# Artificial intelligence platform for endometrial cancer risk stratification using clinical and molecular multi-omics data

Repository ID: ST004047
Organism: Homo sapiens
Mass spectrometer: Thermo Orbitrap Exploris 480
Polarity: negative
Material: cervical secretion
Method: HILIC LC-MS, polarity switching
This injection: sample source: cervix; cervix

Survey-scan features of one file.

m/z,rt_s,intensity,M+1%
216.124,233,5.7e6,12
267.074,235,4.9e6,11
186.114,236,2.0e7,9
201.038,236,1.1e7,7
87.009,236,3.4e6,-
89.024,237,6.3e8,3
219.019,238,4.1e6,7
187.042,239,1.1e7,7
293.034,239,4.4e6,10
221.012,239,2.5e7,5
89.021,239,4.4e6,-
89.028,239,4.1e6,-
91.029,239,3.8e6,-
89.021,239,3.3e6,-
98.025,243,7.3e6,-
141.017,244,3.7e6,-
89.024,249,5.7e7,-
189.041,249,3.3e6,9
385.093,251,8.0e6,20
141.017,255,4.4e6,-
229.012,257,3.7e6,9
89.024,257,3.2e7,-
141.017,258,4.8e6,-
89.024,259,3.3e7,-
98.025,260,4.6e6,-
599.320,264,3.0e6,35
172.098,266,7.9e6,8
141.017,266,5.6e6,-
818.816,270,5.2e6,-
89.024,274,1.9e7,-
164.072,278,6.5e6,11
141.017,281,5.7e6,-
89.024,281,1.5e7,-
130.087,284,9.3e6,6
850.842,289,1.2e7,22
182.032,293,1.2e7,6
139.026,293,3.9e6,5
89.024,293,1.6e7,-
102.020,299,3.4e6,4
141.017,299,6.3e6,-
787.847,300,4.5e6,-
823.823,301,4.4e6,21
141.017,308,6.8e6,-
882.868,309,1.1e8,22
855.849,309,3.5e7,23
98.098,309,5.5e6,-
1002.911,309,3.9e6,35
819.872,310,1.2e8,22
91.098,310,5.9e6,-
879.893,311,5.4e7,26
948.915,311,1.4e7,31
966.924,311,3.1e6,25
128.035,312,1.9e7,5
89.024,312,1.9e7,-
944.887,313,3.7e8,25
104.989,313,1.9e7,-
79.957,313,8.2e6,-
105.100,313,4.1e6,-
105.019,314,3.2e6,-
124.007,317,1.5e8,2
79.957,317,7.0e6,-
271.004,318,8.0e6,5
207.051,319,5.5e6,10
242.034,319,3.2e6,10
818.990,319,1.3e7,26
116.072,319,5.5e6,-
105.019,320,3.0e6,-
116.072,322,6.1e6,6
1057.970,323,1.1e7,34
237.091,323,6.9e6,8
819.872,325,1.8e7,24
855.849,325,1.6e7,22
173.057,328,6.9e6,8
114.056,331,8.8e6,6
145.014,337,3.6e6,6
141.017,337,3.1e6,-
135.030,339,1.7e7,5
241.012,340,4.7e6,7
264.041,344,6.5e6,6
116.929,354,3.8e6,-
245.043,356,4.4e6,8
124.007,356,3.4e6,2
195.051,357,6.7e6,7
165.019,357,4.6e6,9
156.991,362,2.2e7,5
134.047,363,3.7e6,6
88.040,369,9.5e6,3
118.051,373,5.4e6,5
308.099,380,4.9e6,12
117.019,387,1.9e7,4
73.030,387,3.8e6,4
174.041,392,6.5e6,8
145.062,393,2.3e7,5
154.062,399,3.1e6,7
146.046,402,1.7e7,5
116.929,402,5.1e6,-
168.028,403,9.9e6,5
172.958,403,4.2e6,-
89.024,403,1.1e7,-
250.031,403,8.7e6,9
134.047,403,6.5e6,5
332.034,404,4.0e6,9
414.037,404,3.1e6,11
181.009,405,3.3e6,-
223.020,405,2.6e7,-
306.027,405,6.0e6,-
179.056,410,1.9e7,-
656.996,410,9.8e6,-
99.006,410,5.0e6,-
127.001,410,3.8e6,-
141.017,411,3.5e8,5
387.026,411,6.7e7,11
305.023,411,6.2e7,-
469.029,411,3.5e7,15
551.032,411,1.8e7,16
633.035,411,1.0e7,17
738.999,411,9.6e6,20
574.993,411,7.8e6,19
821.002,411,6.1e6,22
427.019,411,4.2e6,-
715.038,411,3.8e6,19
903.005,411,3.3e6,27
89.024,412,9.9e6,-
410.987,412,7.4e6,-
492.990,412,6.0e6,16
509.022,412,4.6e6,17
328.984,412,4.4e6,-
239.077,412,3.6e6,-
345.016,414,4.5e6,-
172.958,419,4.3e6,-
116.929,420,5.2e6,-
282.948,422,1.0e7,5
364.951,422,4.9e6,8
96.960,422,2.2e7,-
200.945,422,1.3e7,3
89.025,428,8.7e6,-
89.024,430,1.1e7,-
89.024,465,1.1e7,-
89.024,473,1.1e7,-
141.017,484,1.1e7,-
89.024,485,1.1e7,-
141.017,488,9.7e6,-
141.017,492,1.9e7,-
141.017,494,2.2e7,-
126.905,494,4.4e6,-
89.024,498,1.2e7,-
89.024,506,1.2e7,-
89.024,508,1.3e7,-
141.017,513,5.2e6,-
89.024,526,1.5e7,-
141.017,535,3.8e6,-
89.024,541,1.6e7,-
141.017,543,3.4e6,-
141.017,545,3.2e6,-
89.024,550,1.9e7,3
141.017,552,3.2e6,-
89.024,568,1.7e7,-
141.017,575,3.2e6,-
89.024,579,1.8e7,-
89.024,583,1.7e7,-
141.017,584,3.1e6,-
194.906,592,7.6e6,-
89.024,594,1.4e7,-
172.958,598,5.4e6,-
89.024,599,1.1e7,-
89.025,614,7.4e6,-
76.970,649,4.5e6,-
76.970,666,8.6e6,-
76.970,675,9.6e6,-
100.934,693,3.0e6,-
100.934,696,3.2e6,-
100.934,702,3.2e6,-
76.970,703,7.4e6,-
